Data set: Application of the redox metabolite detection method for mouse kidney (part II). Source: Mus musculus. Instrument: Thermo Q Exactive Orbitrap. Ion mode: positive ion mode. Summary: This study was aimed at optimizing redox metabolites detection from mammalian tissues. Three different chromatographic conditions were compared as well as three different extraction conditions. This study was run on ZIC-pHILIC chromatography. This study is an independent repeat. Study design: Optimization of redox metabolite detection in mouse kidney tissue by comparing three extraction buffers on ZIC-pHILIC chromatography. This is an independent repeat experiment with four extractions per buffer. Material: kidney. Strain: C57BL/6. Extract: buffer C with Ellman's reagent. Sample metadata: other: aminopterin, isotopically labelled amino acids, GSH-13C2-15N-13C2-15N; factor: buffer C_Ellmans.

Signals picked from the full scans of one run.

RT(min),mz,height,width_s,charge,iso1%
11.85,689.211,1.2e5,22,-,-
11.85,296.998,1.1e5,15,-,-
11.85,125.071,1.0e5,294,-,-
11.85,253.103,9.2e4,41,-,-
11.85,464.374,5.8e4,190,-,-
11.88,710.078,3.8e5,41,-,-
11.88,316.161,3.7e5,22,1,13
11.88,262.888,3.4e5,13,-,-
11.88,347.072,2.9e5,17,-,-
11.88,487.156,2.5e5,11,1,23
11.88,621.194,1.8e5,22,-,-
11.88,164.920,1.8e5,17,-,-
11.88,621.570,1.8e5,30,-,-
11.88,225.072,1.2e5,48,-,-
11.88,544.457,1.1e5,72,-,-
11.88,311.164,9.0e4,158,-,-
11.88,208.045,8.2e4,43,-,-
11.88,218.975,7.6e4,17,-,-
11.88,307.083,7.2e4,9,-,-
11.88,240.142,7.1e4,444,-,-
11.88,190.035,6.6e4,43,-,-
11.88,278.862,5.8e4,11,-,-
11.92,142.939,6.1e5,17,-,-
11.92,445.035,7.0e4,17,-,-
11.92,382.836,7.0e4,9,-,-
11.92,202.997,6.9e4,15,-,-
11.92,195.959,5.9e4,13,-,-
11.92,392.288,5.7e4,91,-,-
11.96,710.222,3.3e5,33,-,-
11.96,621.444,2.2e5,37,-,-
11.96,710.365,1.8e5,35,-,-
11.96,320.109,1.3e5,15,-,-
11.96,621.695,1.0e5,39,-,-
11.96,710.508,9.1e4,17,-,-
11.96,384.077,7.8e4,17,-,-
11.99,444.032,6.4e5,26,-,-
11.99,621.319,2.1e5,46,-,-
11.99,827.923,1.8e5,30,3,131
11.99,466.014,1.6e5,20,-,-
11.99,337.171,1.4e5,20,-,-
11.99,363.914,8.4e4,15,-,-
11.99,617.180,7.6e4,50,-,-
11.99,302.146,7.1e4,15,-,-
11.99,304.079,6.2e4,15,-,-
12.03,180.087,4.7e5,61,1,7
12.03,709.935,4.4e5,39,-,-
12.03,709.792,3.0e5,39,-,-
12.03,828.090,2.3e5,30,-,-
12.03,828.424,1.5e5,33,-,-
12.03,556.138,1.1e5,15,-,-
12.03,188.176,1.0e5,67,-,-
12.03,365.049,7.2e4,11,-,-
12.03,240.170,6.9e4,24,-,-
12.03,120.066,5.9e4,17,-,-
12.07,215.016,2.2e5,17,-,-
12.07,229.032,1.3e5,15,-,-
12.07,181.991,8.1e4,28,-,-
12.07,993.706,6.5e4,15,-,-
12.10,221.003,7.8e4,13,-,-
12.10,382.956,5.7e4,24,-,-
12.14,142.948,4.9e5,126,-,-
12.14,464.941,3.8e5,24,1,18
12.14,301.152,2.0e5,20,-,-
12.14,259.939,1.6e5,24,-,-
12.14,230.027,1.6e5,28,-,-
12.14,709.648,1.6e5,28,-,-
12.14,483.973,1.6e5,22,-,-
12.14,322.993,1.2e5,24,-,-
12.14,220.925,1.2e5,129,-,-
12.14,376.951,1.2e5,24,-,-
12.14,262.907,9.5e4,46,-,-
12.14,828.591,9.0e4,20,-,-
12.14,679.900,8.4e4,17,-,-
12.14,827.756,8.3e4,17,-,-
12.14,232.043,8.0e4,26,-,-
12.14,317.149,7.2e4,52,-,-
12.14,477.969,6.9e4,22,-,-
12.14,316.188,6.8e4,44,-,-
12.14,281.007,6.6e4,20,-,-
12.14,375.918,6.4e4,22,-,-
12.14,206.055,5.7e4,17,-,-
12.14,404.251,5.7e4,13,-,-
12.17,164.103,3.4e5,39,-,-
12.17,296.985,3.1e5,24,-,-
12.17,278.974,2.1e5,26,-,-
12.17,320.001,2.0e5,26,-,-
12.17,476.935,1.2e5,22,-,-
12.17,246.001,9.8e4,33,-,-
12.17,381.079,7.7e4,15,-,-
12.17,578.883,6.8e4,22,-,-
12.17,384.967,5.7e4,11,-,-
12.21,640.046,1.9e5,20,1,18
12.21,217.028,1.9e5,24,-,-
12.21,322.034,1.7e5,26,-,-
12.21,304.023,1.7e5,26,-,-
12.21,348.151,9.9e4,13,-,-
12.21,458.923,8.5e4,20,-,-
12.21,360.974,7.7e4,22,-,-
12.25,464.082,4.9e5,15,1,14
12.25,606.085,2.1e5,15,-,-
12.25,442.959,1.7e5,17,-,-
12.25,499.951,1.6e5,22,-,-
12.25,188.115,1.3e5,15,-,-
12.25,486.064,1.2e5,17,-,-
12.25,221.983,1.0e5,22,-,-
12.25,628.067,9.1e4,13,-,-
12.25,398.934,7.1e4,26,-,-
12.25,480.915,6.6e4,20,-,-
12.25,662.029,6.1e4,13,-,-
12.25,214.032,5.6e4,33,-,-
12.28,234.077,5.7e5,26,1,9
12.28,104.071,5.4e5,150,-,-
12.28,411.187,4.4e5,15,1,22
12.28,375.224,3.4e5,13,1,16
12.28,266.966,2.8e5,63,-,-
12.28,363.924,2.0e5,30,-,-
12.28,415.219,1.5e5,15,-,-
12.28,206.152,1.4e5,26,2,26
12.28,147.113,1.2e5,35,-,-
12.28,310.930,6.9e4,37,-,-
12.32,302.989,1.2e5,33,-,-
12.32,261.121,1.2e5,39,-,-
12.32,400.145,1.0e5,15,-,-
12.32,318.967,8.7e4,37,-,-
12.32,295.951,8.5e4,33,-,-
12.32,710.508,8.3e4,9,-,-
12.36,406.146,2.7e5,13,-,-
12.36,250.051,1.7e5,33,-,-
12.36,288.948,1.2e5,41,-,-
12.36,428.128,7.7e4,11,-,-
12.39,429.198,3.9e5,15,1,22
12.39,283.957,1.2e5,20,-,-
12.39,175.119,8.4e4,37,-,-
12.39,116.107,7.2e4,50,-,-
12.39,451.180,6.4e4,13,-,-
12.39,221.154,6.3e4,57,-,-
12.39,343.912,5.9e4,20,-,-
12.43,649.183,9.0e4,15,-,-
12.46,627.201,5.0e5,15,1,25
12.46,162.112,1.6e5,9,-,-
12.50,112.087,1.8e5,37,-,-
12.54,205.155,6.9e4,43,-,-
12.54,252.159,6.3e4,72,-,-
12.57,341.003,3.9e5,17,-,-
12.57,384.967,5.9e4,15,-,-
12.59,746.386,6.1e4,12,-,-
12.61,732.545,7.5e5,33,-,-
12.61,878.852,2.8e5,33,-,-
12.61,732.127,1.7e5,35,-,-
12.61,362.985,1.6e5,17,-,-
12.61,358.030,1.2e5,15,-,-
12.61,246.181,7.9e4,22,-,-
12.65,798.775,7.3e5,37,-,-
12.65,732.294,7.0e5,31,2,47
12.65,798.684,5.1e5,35,-,-
12.65,878.752,3.9e5,31,-,-
12.65,878.952,2.6e5,26,-,-
12.65,676.273,2.1e5,26,-,-
12.65,976.724,9.0e4,9,-,-
12.65,164.128,7.3e4,50,-,-
12.65,468.209,6.2e4,11,-,-
12.68,732.461,8.1e5,33,-,-
12.68,799.139,7.4e5,31,-,-
12.68,732.211,4.6e5,31,-,-
12.68,799.321,3.3e5,17,-,-
12.68,798.593,2.6e5,15,-,-
12.68,976.056,1.3e5,26,3,142
12.68,214.180,7.8e4,326,-,-
12.68,878.350,7.7e4,13,-,-
12.68,498.220,6.5e4,11,-,-
12.72,343.074,5.3e5,17,1,11
12.72,799.230,5.0e5,31,-,-
12.72,676.195,3.1e5,15,-,-
12.72,799.411,2.6e5,11,-,-
12.72,878.552,2.0e5,35,2,72
12.72,976.167,1.7e5,22,-,-
12.72,365.056,1.6e5,17,-,-
12.72,878.451,1.6e5,31,-,-
12.72,676.042,1.5e5,31,-,-
12.72,976.502,1.4e5,13,-,-
12.72,799.503,1.4e5,22,-,-
12.72,675.964,1.1e5,22,-,-
12.72,640.972,8.8e4,17,-,-
12.75,732.712,4.6e5,35,-,-
12.75,581.042,1.9e5,17,-,-
12.75,618.990,1.2e5,17,-,-
12.79,163.108,5.2e5,22,-,-
12.79,625.006,4.6e5,17,1,17
12.79,878.652,2.9e5,31,-,-
12.79,422.036,1.9e5,17,-,-
12.79,132.102,1.3e5,39,-,-
12.79,646.989,1.1e5,17,-,-
12.83,732.628,6.8e5,24,-,-
12.83,743.216,6.1e5,28,-,-
12.83,743.132,5.8e5,22,-,-
12.83,810.508,5.6e5,31,-,-
12.83,810.780,5.1e5,26,-,-
12.83,162.112,3.4e5,11,-,-
12.83,743.299,3.0e5,28,-,-
12.83,742.882,2.7e5,20,2,87
